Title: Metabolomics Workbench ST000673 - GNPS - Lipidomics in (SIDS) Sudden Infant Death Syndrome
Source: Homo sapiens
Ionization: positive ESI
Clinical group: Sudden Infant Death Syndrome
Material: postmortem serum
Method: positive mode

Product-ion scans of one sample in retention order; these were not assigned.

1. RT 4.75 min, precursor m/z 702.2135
702.2152 100
667.1777 10
644.2960 47
643.2928 39
445.1201 31
429.0898 31
371.1027 44
355.0703 46
341.0191 21
297.0828 7
281.0521 13
266.9991 9
223.0637 10
207.0320 3

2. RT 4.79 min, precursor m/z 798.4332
798.4327 59
780.5494 100
725.3159 5
442.2989 6
441.2978 6
391.2834 20
382.2776 39
184.0728 45

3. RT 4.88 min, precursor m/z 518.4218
518.4196 100
501.4132 2
483.3625 2
483.2570 3
432.3192 2
431.3563 2
430.3404 2
419.3174 2
300.2895 2
282.2801 3
219.1735 3
100.1131 38
88.1127 2
83.0877 3

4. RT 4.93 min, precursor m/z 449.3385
449.3350 100
432.3967 2
431.3465 2
350.3428 4
264.1004 2
139.1104 2
59.0628 42

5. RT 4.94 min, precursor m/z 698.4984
698.5065 100
639.4175 6
639.3836 6
638.1539 15
638.1331 5
594.1748 7
594.1533 2
521.1437 1
521.1196 2
184.0681 1
146.9817 2
86.0950 1
74.0978 8

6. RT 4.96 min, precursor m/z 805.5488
805.5566 100
788.5407 15
788.5064 22
770.5123 17
732.4467 17
622.4731 9
620.5337 7
614.1876 5
552.3461 14
415.2590 10
414.2658 19
352.1934 7
219.1719 6
184.0763 5

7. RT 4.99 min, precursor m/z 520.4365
520.4332 100
503.2997 7
177.1100 4
102.1285 8
88.1135 88
88.0775 5

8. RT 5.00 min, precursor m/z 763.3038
616.1758 100
574.4910 15
143.1545 6

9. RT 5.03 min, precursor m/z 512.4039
495.3973 9
495.3791 14
449.3653 14
435.3461 19
425.3336 30
421.3777 9
407.3502 20
391.3574 13
375.3281 12
327.2018 100
239.1475 7
177.1133 11
133.0844 18
89.0613 11

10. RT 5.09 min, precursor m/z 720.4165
720.4144 100
703.4484 23
621.3647 1
621.3431 1
621.3135 4
617.1735 1
616.1731 2
497.2907 1
496.3016 1
496.2737 1
220.1766 8
219.1740 16
184.0725 3
100.1130 7

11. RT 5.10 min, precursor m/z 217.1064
200.1333 47
199.1431 32
175.9853 74
173.0864 66
165.0871 14
164.1129 43
158.0148 28
157.9714 14
115.9637 24
111.0453 82
101.0575 34
98.9765 100
91.0507 21
88.1118 21

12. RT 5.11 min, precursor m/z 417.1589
417.1599 100
400.2547 2
376.3306 6
361.0893 16
356.9561 4
338.8701 2
335.1765 18
335.1236 6
305.0223 2
241.0660 5
229.0026 3
193.0459 3
147.1157 13
88.1125 1

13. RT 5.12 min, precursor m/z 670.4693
670.4630 31
653.4733 100
653.4350 19
635.4870 7
519.3665 38
501.3500 18
385.3017 17
373.3519 5
239.2346 9
135.0788 9
133.1045 8
119.0835 14

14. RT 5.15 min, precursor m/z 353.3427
336.2853 100
236.1959 28
209.1292 39
209.0904 39
208.1680 26
198.1224 51
149.0250 22
135.1082 42
127.0872 95
123.0817 30
95.0883 27
88.1164 26
84.0854 32
59.0639 77

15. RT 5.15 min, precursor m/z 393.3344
393.3337 100
340.2830 3
287.9064 6
281.1605 6
280.1610 2
169.0373 6
168.0364 7
167.0330 7
151.0285 31
150.0267 48
149.0237 41
72.0921 5
71.0851 4

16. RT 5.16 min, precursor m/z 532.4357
532.4312 100
515.4088 9
515.3687 6
474.3610 8
329.2043 8
277.2092 6
100.1109 62
83.0844 3
59.0642 3

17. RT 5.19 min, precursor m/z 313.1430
313.1436 52
254.1566 5
205.0849 28
149.0227 100
91.0555 87

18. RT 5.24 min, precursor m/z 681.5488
681.5526 100
622.4758 35
621.3021 1
498.4841 17
474.4701 2
468.4733 2

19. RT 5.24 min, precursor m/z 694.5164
694.5179 100
664.9739 7
621.3445 5
579.5334 57
492.4784 12
474.4669 10
74.0979 4

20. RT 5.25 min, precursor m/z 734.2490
734.2493 7
676.5464 10
674.2276 17
638.1541 5
616.1750 100
184.0715 4

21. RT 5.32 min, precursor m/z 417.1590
417.1605 100
400.3522 5
400.3268 3
400.2421 4
361.0938 8
357.2527 5
335.1792 4
335.1234 4
279.1045 8
271.2085 2
229.0058 7
223.0491 4
147.1139 5
147.0154 3

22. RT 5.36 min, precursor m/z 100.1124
100.1137 100
83.0873 67
59.0631 5
55.0582 82

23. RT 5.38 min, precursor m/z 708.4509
678.4894 8
649.5085 56
649.4789 26
648.5035 30
648.1695 16
621.3409 64
593.5032 10
545.4122 7
525.5041 23
525.4761 7
524.4999 24
495.4942 12
494.5057 7
88.1138 100

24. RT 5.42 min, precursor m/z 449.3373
432.3488 6
431.3803 73
366.2045 6
166.0934 9
165.0898 7
59.0631 100

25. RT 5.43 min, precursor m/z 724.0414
724.0413 8
665.4709 100
664.4648 55
541.4771 64
540.4751 49

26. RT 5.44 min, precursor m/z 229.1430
197.1200 10
194.0909 21
188.0238 40
187.1433 30
176.1466 98
129.0602 33
128.0911 25
128.0680 100
127.0852 25
123.0790 49
95.0870 11
81.0687 13
69.0320 24
55.0576 16

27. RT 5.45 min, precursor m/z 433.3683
433.3634 100
416.2701 4
416.2131 10
415.3922 10
415.3505 19
350.2160 10
307.2975 7
289.2883 4
275.1623 7
163.1466 4
149.1302 6
149.0243 9
111.1168 4
85.1074 5

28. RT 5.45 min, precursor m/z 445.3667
445.3714 100
428.3840 20
428.3632 35
427.3579 6
307.2988 7
297.2451 3
203.1109 3
193.0856 4
186.1218 6
185.1161 6
175.0727 3
165.0884 5
139.0752 6
69.0713 3

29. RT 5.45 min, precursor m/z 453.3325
453.3318 100
436.3710 3
435.3775 48
420.3584 2
420.3417 2
417.3822 7
411.3561 2
407.3398 3
187.0357 21
102.1297 2
88.1116 7
59.0647 5

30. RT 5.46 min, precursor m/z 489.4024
489.4044 100
471.3267 5
471.2180 8
441.4392 3
428.3664 18
406.2010 8
88.1088 4
59.0660 18
59.0600 5
